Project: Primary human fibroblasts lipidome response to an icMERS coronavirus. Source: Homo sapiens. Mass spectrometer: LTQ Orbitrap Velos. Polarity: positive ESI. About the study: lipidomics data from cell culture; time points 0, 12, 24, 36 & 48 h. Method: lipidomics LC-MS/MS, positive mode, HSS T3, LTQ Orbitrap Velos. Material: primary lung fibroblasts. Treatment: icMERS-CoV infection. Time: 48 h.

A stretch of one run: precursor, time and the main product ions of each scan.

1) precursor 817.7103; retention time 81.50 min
183.9573 [1000]
799.8689 [271]
184.9651 [175]
186.0111 [53]

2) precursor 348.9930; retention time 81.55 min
331.3045 [1000]
289.0810 [314]
305.2858 [203]
320.3175 [195]
307.2818 [186]
340.3291 [177]
291.2207 [136]
261.1707 [135]
332.3637 [109]
306.2966 [107]
243.0431 [96]
195.2090 [95]
177.0828 [92]
175.1687 [88]

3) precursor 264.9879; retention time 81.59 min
222.9773 [1000]
264.9875 [698]
223.9785 [635]
224.9793 [262]
221.9933 [87]
207.0034 [48]

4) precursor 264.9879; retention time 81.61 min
247.2625 [1000]
133.1174 [886]
132.1407 [480]
219.1628 [181]
181.0621 [159]
223.1223 [94]
246.1638 [93]
229.2520 [88]
137.0823 [77]
237.1263 [75]
125.0175 [71]
248.2940 [62]
151.1320 [58]
205.9917 [53]

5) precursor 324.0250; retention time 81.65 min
306.2812 [1000]
264.1476 [799]
265.0208 [732]
307.3739 [343]
266.1862 [320]
296.2874 [273]
305.3091 [248]
123.1328 [189]
282.3265 [172]
288.2619 [169]
262.1340 [131]
179.1102 [131]
289.3555 [123]
82.9893 [104]

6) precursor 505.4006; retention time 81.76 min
487.5892 [1000]
445.4203 [517]
447.2611 [508]
497.1578 [285]
488.5298 [240]
496.3779 [212]
386.3624 [130]
486.5654 [130]
442.4081 [81]
459.5625 [80]
446.2220 [73]
374.3733 [72]
470.3623 [71]
421.1880 [65]

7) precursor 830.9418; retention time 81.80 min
830.9425 [1000]
184.0738 [106]
185.0773 [11]
125.0002 [5]

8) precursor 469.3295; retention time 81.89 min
329.2684 [1000]
452.4334 [866]
451.4660 [835]
409.3611 [625]
439.7872 [468]
410.3975 [335]
430.6845 [272]
461.0818 [228]
411.3322 [195]
433.4415 [102]
330.2463 [82]
427.2968 [76]
425.2766 [73]
309.1638 [73]

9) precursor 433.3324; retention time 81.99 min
141.0532 [1000]
320.9909 [890]
289.1259 [848]
275.0795 [831]
416.3123 [696]
127.0194 [589]
85.0035 [582]
415.3894 [516]
293.1712 [460]
307.2300 [433]
322.9277 [421]
375.3302 [317]
373.1706 [239]
149.0049 [123]

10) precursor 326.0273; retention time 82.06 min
265.9355 [1000]
267.0268 [385]
309.3077 [292]
268.0151 [86]
183.9856 [72]
207.2349 [60]
281.2054 [59]
280.3203 [53]
139.1237 [53]
252.2805 [51]
258.1515 [50]
255.2291 [45]
176.2036 [44]
194.2500 [40]

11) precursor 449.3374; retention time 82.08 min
431.3775 [1000]
141.0631 [537]
291.1021 [502]
391.2817 [466]
289.2931 [422]
290.0752 [354]
142.0707 [352]
389.4337 [292]
308.2292 [284]
309.2746 [220]
85.1156 [182]
432.3894 [162]
143.1706 [141]
361.4411 [123]

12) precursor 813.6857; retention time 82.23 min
183.9639 [1000]
795.6819 [288]
754.6230 [143]
753.7355 [68]
755.7668 [60]

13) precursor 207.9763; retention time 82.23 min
207.9765 [1000]
166.0867 [29]
190.1587 [21]
190.1228 [16]
180.9160 [9]
187.9269 [8]

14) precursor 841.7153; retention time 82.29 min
183.9780 [1000]
823.9644 [258]
782.9158 [251]
756.6098 [245]
781.9024 [168]
717.7733 [76]
824.8259 [71]
783.8264 [52]
811.8784 [47]
584.5175 [41]

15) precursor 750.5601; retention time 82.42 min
626.7275 [1000]
732.7653 [708]
184.0232 [689]
364.3071 [496]
390.4457 [464]
706.7049 [231]
185.0639 [181]
512.6068 [156]
387.4659 [156]
693.0010 [153]
679.5784 [138]
609.6680 [132]
627.7184 [121]
663.7773 [105]

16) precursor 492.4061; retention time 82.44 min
474.4264 [1000]
447.4371 [596]
475.4786 [359]
434.3620 [315]
432.3747 [301]
270.3041 [261]
483.7836 [148]
457.3447 [123]
433.4607 [119]
431.7111 [101]
435.1507 [80]
460.4901 [80]
462.3879 [70]
310.2441 [62]

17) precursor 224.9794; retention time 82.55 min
179.0650 [1000]
207.2557 [794]
165.0828 [437]
184.0578 [322]
183.1457 [283]
197.2087 [154]
163.9823 [133]
145.1027 [129]
209.1158 [119]
124.1442 [106]
167.1003 [102]
168.1056 [89]
143.1211 [76]
140.8828 [67]

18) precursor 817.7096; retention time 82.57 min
184.0185 [1000]
799.8542 [305]
185.0311 [202]
757.7917 [58]

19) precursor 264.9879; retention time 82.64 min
222.9773 [1000]
264.9874 [699]
223.9785 [677]
224.9793 [249]
221.9934 [84]
207.0036 [43]

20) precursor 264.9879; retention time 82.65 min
133.0788 [1000]
247.1718 [904]
132.0707 [823]
207.0578 [231]
223.1898 [172]
134.0504 [168]
246.1499 [148]
229.1349 [118]
222.1267 [107]
209.0377 [89]
181.0318 [86]
189.1998 [76]
219.1490 [68]
109.0760 [54]

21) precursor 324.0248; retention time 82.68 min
264.9877 [1000]
264.0035 [455]
222.9771 [205]

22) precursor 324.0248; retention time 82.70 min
306.3743 [1000]
264.0847 [650]
305.3673 [588]
265.1720 [568]
281.1581 [230]
266.1700 [204]
282.1945 [165]
209.1790 [155]
180.1635 [92]
151.1824 [88]
278.2787 [87]
113.1458 [86]
238.0044 [85]
214.2483 [78]

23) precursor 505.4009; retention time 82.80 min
487.5495 [1000]
445.4222 [333]
497.3476 [256]
488.4433 [197]
447.4727 [134]
496.1626 [102]
499.2450 [100]
297.1352 [73]
388.2589 [71]
281.0234 [63]
349.2026 [60]
442.4928 [56]
431.5241 [54]
459.0574 [48]

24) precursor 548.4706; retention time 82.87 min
475.3977 [1000]
530.5220 [739]
531.3838 [654]
539.5499 [283]
305.3810 [242]
489.4002 [218]
490.4115 [187]
540.4814 [160]
488.3137 [150]
485.2345 [98]
418.4533 [97]
306.2518 [92]
532.2345 [85]
419.4519 [80]

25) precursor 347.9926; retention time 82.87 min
288.9825 [1000]
179.0282 [678]
342.7608 [406]
207.9642 [388]
234.1109 [383]
174.9711 [360]
108.1372 [330]

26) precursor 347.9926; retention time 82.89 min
289.2381 [1000]
313.3201 [622]
291.1945 [475]
243.2955 [366]
138.9917 [280]
203.2385 [254]
321.2355 [250]
307.1786 [234]
205.2315 [220]
340.2758 [216]
305.1853 [193]
264.1934 [179]
278.2505 [177]
265.2571 [167]

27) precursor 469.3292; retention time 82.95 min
451.3590 [1000]
452.5080 [997]
329.2912 [803]
409.4658 [620]
430.7653 [216]
410.3822 [175]
411.2538 [138]
425.2669 [115]
339.1127 [99]
408.8151 [97]
395.4002 [77]
337.4190 [76]
213.2024 [76]
171.0717 [70]

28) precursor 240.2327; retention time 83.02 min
181.9801 [1000]
181.1316 [816]
222.2102 [583]
180.1176 [476]
223.2341 [290]
86.0650 [197]
167.9836 [169]
197.1754 [134]
123.0672 [91]
179.1049 [88]
154.1537 [63]
207.2299 [59]
178.1351 [52]
212.1638 [52]

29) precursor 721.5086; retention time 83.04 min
184.0683 [1000]
703.6899 [662]
185.0747 [221]
595.5364 [186]
353.3395 [184]
661.6980 [170]
597.7740 [162]
639.6025 [133]
704.6971 [123]
382.9388 [120]
685.7625 [116]
663.7455 [113]
538.8580 [112]
662.8080 [103]

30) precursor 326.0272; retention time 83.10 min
266.0734 [1000]
267.0212 [395]
308.2411 [351]
309.2379 [303]
307.2553 [141]
284.1931 [117]
265.1966 [93]
268.0736 [90]
282.0125 [80]
269.1908 [54]
126.9342 [47]
208.9669 [45]
177.0208 [44]
281.1803 [42]
